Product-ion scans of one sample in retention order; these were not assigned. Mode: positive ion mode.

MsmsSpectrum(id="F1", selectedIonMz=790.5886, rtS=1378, ions=[(790.5857,100.00),(776.5442,16.44),(775.5477,46.41),(774.7345,8.40),(774.5626,6.21),(773.5473,16.56),(408.2988,10.84),(360.2225,5.85),(359.2269,6.21),(349.2545,20.70),(309.2203,5.85),(278.1218,6.09),(133.0821,10.96),(117.0905,14.49)])

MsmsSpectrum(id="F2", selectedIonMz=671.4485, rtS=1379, ions=[(671.4484,6.14),(669.3826,7.94),(425.3052,5.05),(362.2225,4.55),(361.2451,5.99),(360.2153,13.13),(359.2143,58.50),(358.2048,47.14),(357.1969,100.00),(356.0669,12.06),(341.2029,3.97),(337.2341,4.84),(335.2307,9.31),(270.0361,5.70)])

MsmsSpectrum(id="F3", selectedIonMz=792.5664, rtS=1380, ions=[(792.5633,100.00),(776.5477,13.13),(775.5402,21.86),(647.4756,3.09),(635.3694,4.20),(532.3326,3.41),(499.3144,3.02),(478.3741,3.28),(459.1231,3.41),(403.1252,3.48),(393.0791,3.55),(333.1951,3.09),(309.1882,4.07),(133.0910,6.63)])

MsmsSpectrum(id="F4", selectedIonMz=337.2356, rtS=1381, ions=[(337.2377,69.53),(335.2200,100.00),(320.2312,3.02),(303.2237,3.78),(302.0887,3.67),(298.3366,3.89),(291.1961,3.78),(107.0827,4.97)])

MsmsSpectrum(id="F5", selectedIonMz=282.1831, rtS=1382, ions=[(282.1844,100.00),(254.1876,8.31),(168.1215,4.04),(167.0648,9.09),(155.1327,4.60),(131.0394,1.23),(115.0538,4.82),(107.0848,3.48),(105.0846,4.82),(104.0515,4.82),(103.0666,3.70),(94.9179,1.91)])

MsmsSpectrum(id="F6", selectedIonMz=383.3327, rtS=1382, ions=[(365.3336,3.67),(122.0962,3.42),(106.0698,12.94),(105.0682,100.00),(103.0514,10.77),(91.0465,3.07)])

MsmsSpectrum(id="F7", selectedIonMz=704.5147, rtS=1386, ions=[(704.5139,100.00),(689.5034,5.97),(688.4839,26.66),(687.4829,32.35),(685.4511,5.90),(672.3482,4.97),(603.4001,4.12),(441.2890,6.04),(433.0977,3.91),(395.1870,4.55),(391.2591,4.12),(379.2376,4.41),(338.2128,6.32),(273.2249,5.76)])

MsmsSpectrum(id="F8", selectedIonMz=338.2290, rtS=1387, ions=[(338.2274,100.00),(336.3710,13.29),(336.2121,12.17),(329.2012,7.49),(321.1955,9.17),(301.1743,6.93),(278.1544,10.30),(275.1850,6.93),(128.0609,6.93),(113.0582,15.73),(107.0492,11.80),(105.0682,41.77),(103.0611,7.49),(91.0452,8.24)])

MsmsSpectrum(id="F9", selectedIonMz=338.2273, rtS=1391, ions=[(336.2304,25.60),(336.1191,13.60),(321.3729,20.81),(319.2223,15.60),(246.9959,17.60),(131.1133,24.40),(126.0352,13.20),(123.0727,19.20),(119.0815,13.60),(116.0764,62.01),(109.0985,19.20),(107.0771,16.40),(105.9982,24.01),(105.0668,100.00)])

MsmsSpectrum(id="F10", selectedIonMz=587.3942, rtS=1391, ions=[(587.3982,100.00),(585.3657,4.47),(584.3436,5.38),(569.2410,5.91),(530.3928,5.23),(420.1638,4.02),(373.2778,6.74),(338.2242,4.47),(338.0934,5.61),(337.2520,3.94),(289.2514,3.94),(270.0343,32.13),(104.1214,5.08),(103.0475,4.85)])

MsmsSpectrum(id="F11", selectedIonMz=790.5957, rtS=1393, ions=[(775.5519,23.65),(774.5655,47.30),(773.5621,100.00),(640.4445,16.56),(487.3280,17.57),(408.2947,22.98),(407.3045,31.09),(395.3330,17.91),(350.2840,19.94),(349.2621,41.58),(291.2033,19.60),(270.0357,17.57),(117.0917,15.88),(97.0584,21.30)])

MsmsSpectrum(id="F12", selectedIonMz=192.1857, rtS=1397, ions=[(122.0955,6.06),(106.0715,11.27),(105.0688,100.00),(103.0526,23.43)])

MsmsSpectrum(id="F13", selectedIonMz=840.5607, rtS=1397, ions=[(840.5595,100.00),(824.5417,36.13),(823.5419,31.18),(531.3370,23.27),(523.3135,24.76),(408.1378,27.73),(390.0957,26.25),(356.2634,21.78),(354.2371,22.78),(339.2248,26.25),(270.0348,22.78),(149.1635,25.73),(109.0982,21.78),(106.0843,26.73)])

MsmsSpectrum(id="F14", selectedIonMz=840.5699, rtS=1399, ions=[(840.5666,72.80),(708.1820,48.80),(594.3596,36.01),(529.3259,50.39),(528.3463,100.00),(527.3865,37.60),(527.2780,51.22),(526.2596,47.19),(525.3083,42.41),(397.2592,34.40),(295.2335,32.79),(270.2510,34.40),(128.1235,44.80),(117.0957,40.80)])

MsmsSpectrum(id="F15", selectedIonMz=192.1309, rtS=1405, ions=[(122.0953,4.25),(106.0723,11.70),(105.0689,100.00),(103.0521,23.73)])

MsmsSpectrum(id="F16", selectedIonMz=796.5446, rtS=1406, ions=[(796.5436,100.00),(780.5245,21.85),(503.3150,14.39),(485.2735,14.39),(483.3045,17.22),(482.2161,25.44),(481.2995,22.11),(476.8245,13.11),(472.4327,13.62),(423.2631,19.53),(367.2007,13.11),(351.0761,13.88),(339.2688,19.53),(134.0847,14.39)])

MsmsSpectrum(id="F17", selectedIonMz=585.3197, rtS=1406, ions=[(583.3240,5.52),(568.3904,3.81),(414.2999,3.99),(355.2782,3.93),(339.2722,6.46),(338.2786,3.93),(318.2070,21.07),(317.2090,100.00),(316.1167,3.81),(315.1887,29.69),(293.2063,17.60),(271.0414,9.86),(270.0301,80.76),(260.1043,4.11)])

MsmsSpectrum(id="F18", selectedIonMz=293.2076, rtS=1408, ions=[(293.2067,71.48),(277.2025,50.44),(259.2070,13.65),(221.1150,14.16),(161.1150,20.90),(146.0730,19.69),(133.1029,28.83),(131.0770,24.18),(121.0743,15.20),(119.0805,12.95),(109.0727,25.22),(105.0655,100.00),(103.0645,11.40),(95.0776,13.29)])

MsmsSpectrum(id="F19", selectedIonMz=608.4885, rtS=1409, ions=[(339.2689,22.11),(338.2641,100.00),(338.1038,6.18),(317.2048,5.11),(315.1860,3.71),(294.2086,11.58),(293.2068,55.86)])

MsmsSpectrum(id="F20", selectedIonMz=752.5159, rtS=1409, ions=[(752.5140,100.00),(737.5110,5.65),(736.4898,7.29),(735.4824,14.36),(445.3261,2.94),(439.2461,3.29),(438.2897,10.47),(427.3452,3.29),(392.2307,2.63),(355.2721,3.84),(316.2687,2.55),(298.2712,21.06),(293.2014,2.78),(277.2253,2.55)])

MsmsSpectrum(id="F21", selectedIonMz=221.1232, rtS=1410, ions=[(146.0803,16.37),(145.0698,32.15),(137.0472,21.13),(122.0921,15.77),(121.0677,22.33),(117.0660,44.65),(116.0583,24.71),(115.0513,38.09),(109.0603,34.52),(108.0527,21.42),(107.0473,33.94),(105.0680,100.00),(103.0500,32.74),(91.0548,16.97)])

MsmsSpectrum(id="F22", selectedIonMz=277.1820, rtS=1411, ions=[(203.0933,18.25),(191.1866,19.35),(131.0842,20.43),(130.0620,20.43),(121.0619,28.47),(120.0536,17.15),(118.0697,20.80),(117.0578,17.88),(107.0514,17.15),(106.0665,20.07),(105.0689,100.00),(103.0539,33.57),(92.0550,17.52),(91.0522,20.07)])

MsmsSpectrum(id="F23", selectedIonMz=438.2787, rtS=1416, ions=[(424.3255,10.02),(423.3280,54.98),(408.1495,4.00),(379.3055,5.21),(324.0764,6.98),(299.2750,5.57),(298.2728,13.46),(283.1714,22.92),(133.0796,5.92),(130.0388,4.96),(122.1008,10.27),(106.0721,5.31),(105.0679,100.00),(103.0496,4.86)])

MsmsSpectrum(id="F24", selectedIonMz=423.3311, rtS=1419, ions=[(406.2756,31.89),(405.3166,33.62),(404.2229,31.02),(387.2687,55.15),(339.2081,43.09),(322.9790,37.07),(312.2919,36.20),(303.3152,39.64),(303.1929,37.07),(299.2395,37.93),(289.1823,30.15),(279.2437,33.62),(155.1228,39.64),(105.0672,100.00)])

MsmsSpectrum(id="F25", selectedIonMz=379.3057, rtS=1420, ions=[(377.2348,100.00),(365.2470,24.28),(362.0837,16.19),(343.1895,16.66),(322.2700,34.77),(318.1994,20.47),(286.1847,19.04),(278.2018,16.19),(262.0935,24.28),(115.0411,25.24),(107.0476,20.95),(106.0683,21.42),(105.0972,18.09),(102.1244,29.52)])

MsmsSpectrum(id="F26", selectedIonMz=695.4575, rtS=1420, ions=[(695.4545,100.00),(620.4156,1.62),(619.4114,4.06),(439.2192,1.93),(403.2510,1.92),(393.2021,1.26),(382.1628,1.29),(381.1751,13.78),(363.1675,1.13),(340.1972,1.18),(339.1923,1.61),(317.2007,2.69),(305.1162,1.30),(277.2108,1.19)])

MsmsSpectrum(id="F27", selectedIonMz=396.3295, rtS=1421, ions=[(394.2763,3.08),(380.3103,19.38),(379.3025,82.03),(335.2755,11.16),(273.2455,5.04),(133.0862,11.87),(117.0929,4.16),(105.0674,100.00),(103.0536,3.92)])

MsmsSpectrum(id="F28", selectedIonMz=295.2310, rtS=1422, ions=[(278.2203,24.78),(277.2162,100.00),(151.1085,8.36),(129.0699,7.65),(121.0975,8.09),(119.0814,7.57),(109.1002,23.77),(107.0795,24.82),(105.0693,37.33),(99.0767,8.92),(97.0698,8.02),(95.0813,18.74),(93.0642,9.59),(91.0506,23.28)])

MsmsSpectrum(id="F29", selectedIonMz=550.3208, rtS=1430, ions=[(550.3289,100.00),(422.2408,2.85),(414.2762,8.05),(413.2674,39.80),(388.2919,3.24),(376.1287,2.91),(357.2697,3.41),(337.2592,2.85),(271.0468,3.07),(270.0330,3.13),(161.1245,2.96),(117.0872,3.13),(103.0472,2.91),(91.0559,3.02)])

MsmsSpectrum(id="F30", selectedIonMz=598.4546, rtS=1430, ions=[(598.4566,100.00),(582.4433,21.34),(581.4215,32.18),(448.1796,17.83),(443.2735,18.47),(378.1064,20.07),(355.2596,40.14),(349.2490,19.10),(316.1187,21.97),(311.3271,18.47),(270.0269,32.81),(145.0750,21.34),(105.0728,18.79),(99.0755,23.25)])

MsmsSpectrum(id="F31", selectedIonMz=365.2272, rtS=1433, ions=[(365.2300,100.00),(363.2472,5.69),(349.2872,10.32),(334.2033,6.34),(333.2077,20.00),(314.3529,3.27),(312.2253,3.13),(270.2336,3.20),(259.2020,3.20),(146.0560,3.63),(132.9649,3.56),(106.0782,5.69),(105.0741,4.41),(94.0933,3.06)])

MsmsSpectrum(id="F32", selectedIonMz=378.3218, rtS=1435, ions=[(376.2594,13.89),(361.2381,14.44),(360.8505,9.44),(360.2669,21.67),(344.2169,11.11),(340.1831,26.66),(334.8602,13.33),(333.2411,22.78),(285.3193,13.33),(284.0443,21.11),(239.9499,31.67),(145.1201,100.00),(107.9618,18.88),(105.0689,72.22)])

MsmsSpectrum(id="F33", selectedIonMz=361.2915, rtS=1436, ions=[(294.1981,12.65),(293.2085,100.00),(275.1959,28.91),(265.2242,11.60),(257.1980,6.06),(155.1274,5.02),(142.9451,4.50),(133.0961,3.64),(121.0591,7.53),(111.0811,4.76),(108.0455,3.55),(106.0387,4.42),(105.0293,30.22),(93.0719,4.85)])

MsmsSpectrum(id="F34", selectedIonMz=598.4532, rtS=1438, ions=[(598.4570,100.00),(596.3880,9.39),(582.4238,23.30),(581.4380,57.57),(349.2638,12.70),(335.2322,11.13),(331.2624,12.00),(309.2163,11.30),(308.2298,10.44),(290.1706,9.74),(284.0850,9.39),(271.0734,11.48),(157.1727,15.12),(115.0720,11.48)])

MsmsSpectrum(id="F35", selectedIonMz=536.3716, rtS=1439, ions=[(536.3686,100.00),(534.3066,2.31),(429.3976,2.27),(415.2992,6.15),(414.2906,7.43),(372.2009,2.23),(344.1730,2.02),(330.2114,2.02),(308.2628,2.73),(307.2578,14.04),(280.2321,2.02),(271.0214,3.22),(149.1262,2.02),(105.0662,2.68)])

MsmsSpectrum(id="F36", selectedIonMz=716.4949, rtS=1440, ions=[(716.5046,100.00),(714.4603,10.46),(700.5297,8.94),(699.4041,18.70),(595.3328,21.59),(469.3162,11.14),(423.3041,28.88),(394.3221,8.94),(339.1902,18.15),(317.2007,11.42),(275.1902,14.31),(267.1022,10.73),(130.0359,10.04),(101.0592,74.71)])

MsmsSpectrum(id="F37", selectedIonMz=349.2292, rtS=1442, ions=[(349.2322,100.00),(347.2219,5.19),(332.0152,0.78),(331.2216,2.59),(316.8588,1.17),(313.1768,2.01),(299.1849,2.40),(288.1196,2.20),(280.2311,2.27),(266.2024,1.36),(229.9803,0.58),(125.0508,1.95),(120.0436,2.40),(105.0667,2.46)])

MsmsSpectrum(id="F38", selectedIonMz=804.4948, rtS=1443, ions=[(789.4686,19.67),(788.4554,35.57),(787.5031,28.44),(469.2919,19.25),(442.0604,21.34),(411.2443,24.68),(377.2248,18.82),(375.1549,18.82),(359.8950,18.82),(320.0998,20.08),(149.0899,22.18),(130.0329,17.99),(106.0716,32.64),(105.0630,100.00)])

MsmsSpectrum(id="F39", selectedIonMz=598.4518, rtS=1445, ions=[(598.4587,100.00),(582.4212,66.55),(581.4205,81.74),(543.4077,10.91),(375.2509,12.16),(349.2346,12.52),(331.2418,32.74),(309.2234,34.52),(271.0301,11.63),(270.0283,39.89),(157.1256,25.76),(117.0853,14.31),(115.0684,27.73),(95.0849,11.80)])

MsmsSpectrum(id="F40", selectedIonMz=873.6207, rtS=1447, ions=[(859.5873,55.91),(858.6073,88.18),(857.6022,93.80),(840.5919,28.56),(571.2396,27.32),(415.2865,39.75),(414.2946,52.78),(413.2791,100.00),(412.2843,47.83),(343.1326,28.56),(319.2595,32.30),(293.0724,29.81),(286.0713,28.56),(111.0472,72.07)])

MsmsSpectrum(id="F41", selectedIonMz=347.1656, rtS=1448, ions=[(347.1611,100.00),(345.3729,14.61),(305.0072,14.24),(298.7494,13.85),(298.1786,17.69),(283.2374,13.46),(279.2540,16.15),(148.1104,17.30),(134.1016,22.70),(120.0803,16.54),(115.0475,15.39),(107.0889,28.08),(107.0365,15.77),(105.0652,33.08)])

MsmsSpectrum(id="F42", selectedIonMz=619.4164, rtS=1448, ions=[(619.4134,100.00),(603.5709,3.75),(603.4108,10.39),(491.2722,6.99),(419.0746,3.35),(413.3000,4.56),(371.1544,5.48),(349.1745,5.72),(317.2083,3.00),(315.1925,4.73),(309.2036,2.94),(298.2758,3.12),(270.0642,3.00),(105.0697,3.06)])

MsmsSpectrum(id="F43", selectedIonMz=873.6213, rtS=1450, ions=[(859.6016,20.40),(858.5894,100.00),(857.5901,97.75),(839.5924,20.64),(785.5366,17.16),(488.3029,25.12),(487.3209,19.40),(470.2805,17.91),(414.3000,25.37),(413.2904,69.38),(412.2806,48.27),(338.2579,37.57),(337.2474,39.79),(320.2526,18.65)])

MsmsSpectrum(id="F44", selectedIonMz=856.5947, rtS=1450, ions=[(839.5826,94.09),(822.5780,53.32),(767.5566,32.59),(655.1111,31.86),(545.2533,31.86),(487.2781,31.86),(414.3070,71.88),(413.2805,52.59),(359.2418,39.99),(338.2340,54.05),(337.2605,100.00),(320.2384,39.99),(319.2407,94.09),(279.2133,34.08)])

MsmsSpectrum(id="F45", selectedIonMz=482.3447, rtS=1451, ions=[(482.3452,5.43),(430.2994,3.26),(429.2968,11.37),(388.2942,5.56),(387.2876,18.60),(371.2859,3.97),(370.2836,21.70),(369.2822,100.00),(337.2440,8.80),(319.2444,4.60),(107.0823,7.32),(105.0685,5.86)])

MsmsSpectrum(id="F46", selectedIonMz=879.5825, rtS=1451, ions=[(747.4541,93.75),(613.2146,79.15),(586.1838,89.60),(551.5761,83.35),(550.5945,85.40),(483.2466,83.35),(471.2823,83.35),(438.2512,89.60),(426.2088,81.25),(410.2820,100.00),(408.1350,91.65),(360.1989,93.75),(333.1837,85.40),(310.0176,97.90)])

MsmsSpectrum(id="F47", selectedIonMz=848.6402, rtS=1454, ions=[(777.6678,31.03),(570.2219,24.13),(506.0216,29.88),(468.1172,33.91),(453.3245,47.12),(451.2946,39.65),(450.0625,22.99),(440.1359,25.29),(435.2550,22.99),(422.2621,24.13),(421.2306,100.00),(405.2746,25.29),(340.7711,25.29),(327.1937,25.85)])

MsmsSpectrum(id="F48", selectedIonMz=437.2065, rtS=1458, ions=[(419.2657,44.68),(418.2429,41.49),(417.3083,45.74),(408.1639,46.81),(401.2399,57.45),(401.1333,40.43),(391.1114,59.57),(378.1629,44.68),(321.1260,38.30),(309.1660,38.30),(285.2991,48.94),(271.2519,93.62),(270.2472,100.00),(115.0526,42.55)])

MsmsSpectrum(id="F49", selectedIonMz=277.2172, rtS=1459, ions=[(277.2135,44.68),(259.2137,21.34),(149.0220,22.00),(135.1263,26.66),(131.0517,29.32),(122.0900,26.66),(118.0700,30.00),(115.0548,20.67),(109.1182,31.32),(107.0789,28.00),(105.0709,100.00),(97.0897,32.01),(95.0524,99.32),(91.0465,37.99)])

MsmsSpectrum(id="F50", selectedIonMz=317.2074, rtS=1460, ions=[(317.2113,100.00),(285.1034,1.49),(284.0882,2.76),(281.1520,1.27),(280.2417,2.18),(263.2124,1.70),(238.1265,3.03),(176.0884,2.71),(136.0680,1.96),(131.0407,2.18),(122.0621,1.11),(110.0580,2.39),(103.0503,2.60),(95.0813,2.23)])

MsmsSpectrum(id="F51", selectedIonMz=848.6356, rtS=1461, ions=[(832.6027,36.50),(557.1842,15.59),(466.3546,19.78),(451.2766,15.21),(437.1902,17.49),(421.2344,78.32),(399.2599,100.00),(371.1715,22.44),(365.2787,15.21),(340.1965,19.01),(299.0905,16.35),(279.2267,63.87),(130.0319,17.11),(117.0787,15.21)])

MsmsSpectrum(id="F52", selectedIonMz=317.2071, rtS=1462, ions=[(317.2075,100.00),(315.2482,2.11),(315.1701,1.56),(303.1044,1.36),(285.0855,1.96),(284.0907,4.03),(275.2186,4.38),(136.0661,2.16),(134.0756,2.16),(118.0713,1.76),(109.0136,2.42),(108.0389,1.41),(106.0778,2.72),(105.0599,2.42)])

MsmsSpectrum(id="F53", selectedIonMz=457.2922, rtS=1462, ions=[(457.2940,100.00),(455.2881,6.59),(443.2966,2.45),(440.3108,2.20),(431.2439,2.20),(398.3177,2.58),(397.2716,24.49),(340.1864,2.53),(321.2426,2.66),(317.2076,4.52),(277.2144,3.93),(270.2302,2.41),(105.0648,3.04),(103.0354,2.37)])

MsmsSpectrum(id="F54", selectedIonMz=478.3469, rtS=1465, ions=[(478.3456,38.04),(476.3356,35.86),(397.2300,30.98),(391.2839,26.64),(381.3016,25.00),(343.1273,38.04),(337.2483,51.61),(317.2062,100.00),(294.2109,27.71),(287.2600,25.00),(285.2322,29.35),(270.0318,32.06),(265.1675,28.27),(105.0670,86.96)])

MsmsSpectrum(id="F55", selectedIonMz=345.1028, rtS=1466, ions=[(345.1042,100.00),(343.2414,4.32),(343.1227,4.50),(295.2024,4.05),(294.2063,5.76),(273.0727,3.96),(272.3093,5.22),(270.2399,9.10),(268.0555,4.86),(198.0322,4.32),(164.0510,4.68),(112.0815,5.50),(107.0935,4.78),(105.0604,4.05)])

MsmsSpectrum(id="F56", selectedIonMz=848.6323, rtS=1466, ions=[(832.6119,86.43),(819.2311,53.08),(487.2704,55.57),(473.3058,55.57),(445.1367,51.84),(407.2994,100.00),(377.2668,75.34),(351.2649,55.57),(343.2260,70.38),(336.2118,56.81),(316.1539,55.57),(296.0517,51.84),(273.1334,58.05),(115.0803,56.81)])

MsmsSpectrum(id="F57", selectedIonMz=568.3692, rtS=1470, ions=[(566.3402,8.64),(500.3879,5.73),(480.1966,5.61),(432.2937,8.31),(421.2287,6.06),(415.3044,35.91),(414.3022,100.00),(321.2721,6.29),(320.2710,9.88),(298.2095,6.96),(290.1617,6.51),(270.0315,6.17),(114.0564,6.29),(101.0623,5.50)])

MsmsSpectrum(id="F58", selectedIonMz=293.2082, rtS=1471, ions=[(277.2267,78.91),(277.1431,39.99),(275.1959,30.00),(251.1088,56.69),(239.1334,28.88),(134.9719,37.77),(128.0680,46.66),(117.1057,35.55),(115.9554,38.89),(111.0260,51.12),(107.0817,100.00),(105.0711,77.78),(96.0406,46.66),(93.0696,39.99)])

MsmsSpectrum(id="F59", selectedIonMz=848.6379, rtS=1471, ions=[(848.6268,81.93),(833.5530,69.87),(832.6304,75.93),(612.3278,57.81),(603.0361,54.20),(602.1485,59.03),(440.1401,74.71),(429.0932,54.20),(411.2413,53.03),(407.2927,77.10),(350.2646,60.25),(327.7981,62.65),(327.0740,54.20),(292.2154,100.00)])

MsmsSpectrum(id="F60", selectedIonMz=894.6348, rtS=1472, ions=[(798.8262,72.02),(750.3623,68.02),(691.9931,83.98),(648.1918,74.02),(636.1650,64.01),(573.2477,74.02),(542.0748,87.99),(522.8181,77.98),(497.2775,70.02),(489.2650,100.00),(479.2455,68.02),(446.2739,64.01),(405.1694,75.98),(384.1535,75.98)])

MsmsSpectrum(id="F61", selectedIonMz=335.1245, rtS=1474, ions=[(335.1206,100.00),(319.2627,23.07),(307.1641,22.22),(299.2051,11.96),(293.2047,29.91),(291.6876,16.24),(287.9580,33.33),(270.1410,40.16),(221.9478,14.53),(130.0766,31.62),(127.1101,41.87),(113.0165,56.40),(100.9970,30.76),(91.0594,20.51)])

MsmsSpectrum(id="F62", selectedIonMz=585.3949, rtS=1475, ions=[(568.3513,5.00),(551.3514,5.15),(550.3636,11.26),(432.3218,4.85),(415.3025,31.15),(414.2984,100.00),(339.2635,4.11),(338.1110,6.09),(319.2227,3.15),(317.2093,5.85),(107.0817,3.82),(105.0600,3.79)])

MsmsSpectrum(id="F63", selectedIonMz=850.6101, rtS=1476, ions=[(850.6168,98.83),(835.5700,64.31),(834.6169,60.69),(723.7533,58.35),(606.3309,91.65),(557.3096,65.48),(520.3168,84.52),(488.2275,57.13),(477.2463,60.69),(401.8637,69.04),(396.2629,52.39),(338.0874,79.79),(137.0625,63.09),(133.0827,100.00)])

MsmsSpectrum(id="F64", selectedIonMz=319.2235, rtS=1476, ions=[(317.2071,100.00),(304.1379,20.89),(301.2329,65.67),(272.1734,59.68),(265.8158,47.74),(265.1287,13.43),(261.2238,47.74),(210.9118,26.86),(147.0827,59.68),(125.0848,46.27),(123.0724,62.67),(105.0748,65.67),(96.0565,58.18)])

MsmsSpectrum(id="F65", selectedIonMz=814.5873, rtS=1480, ions=[(798.5565,57.37),(780.5549,45.87),(762.5237,100.00),(745.5216,24.41),(744.5406,26.46),(743.5134,50.00),(521.3382,52.64),(356.2744,29.42),(355.2612,39.70),(354.2461,55.86),(353.2543,40.58),(335.2210,29.13),(325.2515,21.77),(319.2403,25.00)])

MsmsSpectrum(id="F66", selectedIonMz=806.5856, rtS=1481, ions=[(806.5780,100.00),(790.5613,19.35),(789.5295,10.08),(769.4180,5.68),(561.2624,6.02),(560.3219,5.56),(512.2773,9.85),(424.3135,6.14),(423.2998,12.63),(407.2589,6.26),(353.3105,5.79),(342.7000,5.79),(269.1222,8.00),(133.0805,9.16)])

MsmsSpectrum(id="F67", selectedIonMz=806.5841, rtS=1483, ions=[(806.5832,100.00),(790.5751,19.74),(789.5433,17.27),(513.2802,10.30),(512.2955,6.24),(512.1618,13.93),(455.2671,7.11),(370.0692,7.26),(360.1895,6.68),(353.2042,9.00),(343.2101,7.40),(341.2082,8.27),(319.2278,6.82),(292.0562,9.72)])

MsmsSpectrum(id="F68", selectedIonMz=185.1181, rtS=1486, ions=[(147.5918,100.00),(113.0400,34.35),(112.5437,19.18)])

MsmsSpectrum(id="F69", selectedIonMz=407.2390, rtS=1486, ions=[(407.2343,100.00),(405.2803,9.53),(391.2615,11.96),(372.1854,8.22),(331.2805,7.48),(319.1575,7.48),(301.1595,7.85),(290.1728,8.04),(277.2159,8.22),(271.2365,8.22),(271.0244,8.60),(270.0255,10.47),(128.0741,7.48),(105.0646,7.48)])

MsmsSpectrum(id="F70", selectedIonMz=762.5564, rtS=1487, ions=[(762.5565,100.00),(760.5227,3.18),(748.5464,2.18),(747.5269,2.39),(746.5386,15.15),(745.5325,22.42),(485.2968,3.45),(466.3012,2.80),(353.2165,3.36),(319.2266,6.45),(287.2498,2.56),(133.0826,2.15),(117.0903,2.59),(116.0772,3.18)])

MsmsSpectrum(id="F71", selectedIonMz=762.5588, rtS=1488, ions=[(762.5575,100.00),(760.7956,1.70),(746.5249,9.81),(745.5272,23.30),(591.3584,2.31),(485.3079,1.63),(467.2799,1.99),(463.2593,2.11),(414.3068,2.91),(384.1386,1.72),(355.2396,1.84),(327.2062,2.16),(319.2348,1.97),(287.2617,4.35)])

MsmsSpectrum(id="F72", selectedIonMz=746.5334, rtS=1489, ions=[(744.5383,83.04),(729.4681,64.95),(453.2812,39.56),(451.2596,29.37),(449.3529,100.00),(425.2111,28.25),(423.3007,36.71),(355.1780,32.21),(343.1291,58.75),(317.2060,35.02),(316.1134,79.66),(297.2324,29.37),(291.2176,35.02),(130.0315,28.81)])

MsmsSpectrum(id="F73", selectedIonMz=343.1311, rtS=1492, ions=[(343.1327,100.00),(326.1792,7.60),(307.2177,5.94),(301.1225,7.05),(291.2263,6.49),(285.1140,7.79),(281.2365,6.49),(281.0722,6.49),(278.0912,9.28),(277.2145,7.05),(122.0990,7.42),(106.0711,20.96),(105.0691,88.87),(103.0483,7.05)])

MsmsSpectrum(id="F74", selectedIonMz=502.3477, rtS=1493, ions=[(500.3517,52.72),(465.2910,53.84),(430.2695,53.84),(387.2229,57.13),(343.1151,100.00),(333.2604,49.42),(301.1394,58.22),(150.1334,62.60),(129.0521,73.61),(122.0922,86.75),(121.0936,56.01),(109.0222,58.22),(106.0755,87.91),(105.0674,79.07)])

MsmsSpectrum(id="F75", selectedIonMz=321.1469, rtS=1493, ions=[(319.2225,100.00),(303.2151,12.19),(302.2938,19.29),(289.2271,14.72),(288.1893,21.33),(281.1828,18.78),(279.1242,18.78),(276.1831,22.35),(273.2523,19.29),(262.0846,9.65),(258.0804,12.19),(219.1772,13.71),(149.0212,24.88),(131.0796,36.04)])

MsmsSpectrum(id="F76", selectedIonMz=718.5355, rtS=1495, ions=[(718.5285,100.00),(703.4963,3.30),(702.5140,12.21),(701.5031,26.32),(547.3299,3.18),(421.2322,2.00),(371.2925,12.78),(353.2307,2.98),(327.1946,1.62),(321.1518,1.84),(301.1567,4.06),(287.2535,5.96),(133.0936,2.98),(117.0904,2.00)])

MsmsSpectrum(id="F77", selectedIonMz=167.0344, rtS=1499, ions=[(124.1028,14.14),(107.0702,20.42),(106.8626,9.42),(106.0717,100.00),(105.9482,5.24),(105.0609,31.42),(104.9956,11.52)])

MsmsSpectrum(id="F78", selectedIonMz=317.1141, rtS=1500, ions=[(317.1131,100.00),(314.6770,11.19),(314.3924,14.68),(284.1108,11.19),(273.1740,30.78),(255.2446,18.89),(254.0698,7.69),(211.1318,28.69),(149.0845,23.78),(136.9528,31.48),(131.0905,30.78),(109.0624,24.48),(105.0348,18.18),(95.0653,18.89)])

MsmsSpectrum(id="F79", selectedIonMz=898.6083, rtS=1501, ions=[(883.6386,76.42),(882.5630,51.71),(811.3958,43.82),(719.6418,41.58),(652.2480,42.70),(603.3105,41.58),(531.3215,41.58),(464.3333,43.82),(383.2833,40.45),(345.1366,53.96),(344.1334,100.00),(343.1224,52.83),(331.1802,53.96),(325.9933,48.32)])

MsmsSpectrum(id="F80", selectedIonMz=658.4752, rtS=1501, ions=[(658.4796,42.77),(656.5008,11.30),(641.4395,23.80),(626.3560,6.35),(511.3588,6.26),(385.1703,10.55),(384.1785,7.93),(383.2015,100.00),(363.2063,5.98),(359.2884,6.35),(359.1003,12.32),(344.1243,8.50),(343.1338,43.41),(321.1414,10.27)])

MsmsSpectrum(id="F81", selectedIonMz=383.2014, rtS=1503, ions=[(383.2059,100.00),(381.2956,3.05),(343.1262,17.35),(338.3044,3.78),(328.1395,3.88),(327.1734,3.26),(323.3277,2.75),(282.1704,2.28),(270.0309,4.24),(267.1080,2.28),(106.0753,6.11),(105.0689,52.25),(103.0570,2.28),(95.0825,2.28)])

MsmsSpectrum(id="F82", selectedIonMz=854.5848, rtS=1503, ions=[(854.5956,85.69),(839.5815,100.00),(838.5784,97.80),(639.4568,47.24),(634.7365,62.65),(617.2477,46.14),(562.2995,49.44),(366.2934,59.33),(344.1323,51.66),(335.2505,61.52),(315.1960,47.24),(264.0619,52.73),(118.0988,49.44),(105.0768,96.68)])

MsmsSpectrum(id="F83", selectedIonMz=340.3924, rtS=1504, ions=[(340.3914,100.00),(338.6918,0.97),(338.0899,1.27),(323.2842,1.18),(307.2464,1.48),(306.1969,1.25),(302.1494,1.96),(301.1403,16.17),(284.1422,1.13),(223.0415,1.11),(178.1185,1.20),(110.0649,1.13),(106.0687,2.31),(105.0674,14.51)])

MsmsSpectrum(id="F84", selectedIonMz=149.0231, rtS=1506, ions=[(149.0205,79.64),(132.6804,24.07),(121.4516,6.48),(121.0315,100.00),(111.4652,12.04),(94.0350,48.14),(45.0873,8.33)])

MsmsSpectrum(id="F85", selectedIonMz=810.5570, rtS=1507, ions=[(810.5650,100.00),(795.5632,20.17),(794.5325,74.46),(793.5497,35.74),(675.2831,13.98),(667.3914,15.32),(449.2077,11.56),(445.2833,11.83),(437.9998,11.02),(379.2739,13.17),(343.1194,20.17),(271.2367,11.29),(265.1560,12.37),(119.0365,13.44)])

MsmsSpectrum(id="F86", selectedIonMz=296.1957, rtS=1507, ions=[(279.2368,100.00),(261.2077,50.75),(149.0227,34.07),(143.0674,39.38),(135.0929,32.55),(134.1011,34.82),(131.0781,42.40),(127.1084,42.40),(121.0265,33.33),(115.0515,31.81),(109.0957,35.59),(107.0783,31.81),(105.0708,52.25),(95.0768,38.61)])

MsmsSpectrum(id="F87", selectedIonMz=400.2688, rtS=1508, ions=[(400.2708,37.94),(398.3422,43.46),(373.2753,23.11),(372.2640,36.55),(354.2046,21.37),(323.2494,17.93),(301.1420,62.74),(295.2226,39.31),(271.1492,15.52),(124.0347,17.93),(116.0569,17.24),(109.0924,17.59),(105.0668,100.00),(98.9813,18.27)])

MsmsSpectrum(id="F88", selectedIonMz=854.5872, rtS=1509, ions=[(854.5959,46.56),(839.5758,37.35),(838.5798,100.00),(609.8601,27.59),(579.1517,30.47),(571.3115,28.15),(561.3174,39.09),(380.2763,24.71),(375.1895,26.44),(333.2414,35.06),(308.0171,26.44),(123.1201,27.59),(107.0859,28.74),(91.0504,25.85)])

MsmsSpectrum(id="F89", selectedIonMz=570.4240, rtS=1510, ions=[(568.4612,44.34),(554.3933,40.82),(553.3928,100.00),(368.3550,19.08),(319.2292,17.14),(311.2927,10.60),(301.1458,26.51),(294.2063,10.78),(279.1581,20.85),(272.2553,14.31),(270.0284,21.20),(149.0224,21.91),(124.1283,9.01),(121.0285,10.42)])

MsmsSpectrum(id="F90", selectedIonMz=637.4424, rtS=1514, ions=[(635.4509,21.80),(634.4470,12.94),(618.4211,9.81),(617.4227,14.15),(491.2727,4.78),(384.1558,5.99),(344.1429,10.13),(343.1287,89.40),(342.2046,17.14),(341.2050,100.00),(338.0927,21.09),(321.1430,13.71),(319.2212,17.21),(316.1162,4.71)])

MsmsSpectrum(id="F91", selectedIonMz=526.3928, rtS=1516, ions=[(509.3706,100.00),(472.3550,12.94),(471.3197,16.27),(383.3093,14.51),(355.2626,65.67),(327.2030,16.47),(320.2387,20.79),(319.2288,75.49),(227.1919,22.35),(130.0390,50.98),(123.1191,13.13),(109.0994,30.98),(105.0648,16.86),(95.0775,27.25)])

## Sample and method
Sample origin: Bacteria (unidentified marine isolate)
Mass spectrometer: micrOTOF-Q II
Sample: insecticidal activity class: C; extract: ethyl acetate; material: bacterial culture extract; method: C18 reverse phase, ESI positive, micrOTOF-Q II; medium: A1 liquid medium
Dataset: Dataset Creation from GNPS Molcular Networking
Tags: Marine, Bacteria
